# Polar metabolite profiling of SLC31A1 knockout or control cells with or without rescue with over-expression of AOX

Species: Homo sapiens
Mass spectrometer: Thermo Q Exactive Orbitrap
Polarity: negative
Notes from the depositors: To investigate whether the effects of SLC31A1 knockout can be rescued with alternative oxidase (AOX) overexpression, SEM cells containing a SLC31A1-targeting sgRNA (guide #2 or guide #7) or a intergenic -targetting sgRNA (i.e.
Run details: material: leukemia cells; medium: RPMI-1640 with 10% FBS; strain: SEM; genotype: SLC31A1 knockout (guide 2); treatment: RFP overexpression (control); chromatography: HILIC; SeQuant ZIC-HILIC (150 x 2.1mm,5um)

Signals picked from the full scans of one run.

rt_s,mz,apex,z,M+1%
209,153.993,6.2e6,-,-
209,822.915,3.7e6,-,-
209,142.963,1.6e6,-,-
209,153.988,1.6e6,-,-
210,185.965,4.1e6,-,-
210,257.870,2.8e6,-,-
210,94.996,2.5e6,-,-
212,258.977,3.9e6,-,-
212,87.885,3.9e6,-,-
212,394.931,3.2e6,-,-
212,289.954,2.4e6,-,-
213,122.991,4.2e7,-,-
213,307.004,1.8e6,-,-
213,154.996,1.7e6,-,-
215,257.873,3.7e6,-,-
215,106.996,3.0e6,-,-
216,107.991,6.3e6,-,-
217,277.991,2.0e6,-,-
219,257.993,7.9e6,-,-
219,156.959,2.5e6,-,-
219,306.967,2.4e6,-,-
219,175.486,2.4e6,-,-
220,395.049,1.8e6,-,-
221,394.756,2.8e6,-,-
221,262.988,2.0e6,-,-
222,394.897,2.4e6,-,-
222,258.000,4.4e6,-,-
222,307.004,2.0e6,-,-
222,243.985,1.9e6,-,-
224,122.991,5.1e7,-,-
224,258.977,5.9e6,-,-
224,261.974,2.2e6,-,-
224,258.026,2.0e6,-,-
225,153.993,9.5e6,-,-
226,258.018,2.5e6,-,-
226,154.995,1.8e6,-,-
228,258.010,6.5e6,-,-
228,258.091,4.3e6,-,-
228,189.992,1.8e6,-,-
228,188.984,1.7e6,-,-
229,124.994,1.1e7,-,-
229,94.996,3.6e6,-,-
229,215.988,2.1e6,-,-
231,257.967,1.4e7,-,-
231,107.991,7.0e6,-,-
231,106.996,4.3e6,-,-
231,138.968,2.1e6,-,-
232,258.019,2.8e6,-,-
232,258.087,2.6e6,-,-
232,140.982,1.3e7,-,-
232,168.984,4.5e6,-,-
232,395.171,2.5e6,-,-
234,394.993,1.0e7,-,-
234,87.996,2.1e6,-,-
234,189.979,1.8e6,-,-
235,394.931,4.2e6,-,-
235,154.996,2.6e6,-,-
237,123.999,5.9e6,-,-
237,243.988,2.2e6,-,-
237,228.008,1.7e6,-,-
237,200.984,1.6e6,-,-
238,122.991,5.4e7,-,-
238,151.981,6.3e6,-,-
238,138.989,4.9e6,-,-
238,229.960,4.8e6,-,-
238,212.018,2.4e6,-,-
238,202.987,2.1e6,-,-
239,257.945,3.0e6,-,-
240,110.991,3.1e7,-,-
240,306.967,4.1e6,-,-
241,257.970,1.3e7,-,-
241,257.866,2.2e6,-,-
243,122.991,5.2e7,-,-
243,138.980,2.2e6,-,-
244,138.991,2.7e6,-,-
244,422.998,2.5e6,-,-
244,198.014,2.1e6,-,-
246,154.996,2.9e6,-,-
247,258.977,7.0e6,-,-
247,258.000,6.4e6,-,-
247,261.974,2.9e6,-,-
247,243.985,2.1e6,-,-
248,257.872,5.5e6,-,-
248,232.986,3.5e6,-,-
248,87.997,2.8e6,-,-
248,197.977,2.0e6,-,-
250,153.993,9.7e6,-,-
250,162.002,5.1e6,-,-
251,258.018,3.0e6,-,-
251,257.877,2.0e6,-,-
251,394.768,1.8e6,-,-
251,257.993,1.2e7,-,-
251,175.486,3.2e6,-,-
253,153.993,1.1e7,-,-
253,107.991,6.1e6,-,-
253,395.180,3.2e6,-,-
253,153.988,2.7e6,-,-
253,353.975,2.5e6,-,-
253,234.970,2.1e6,-,-
254,258.010,8.5e6,-,-
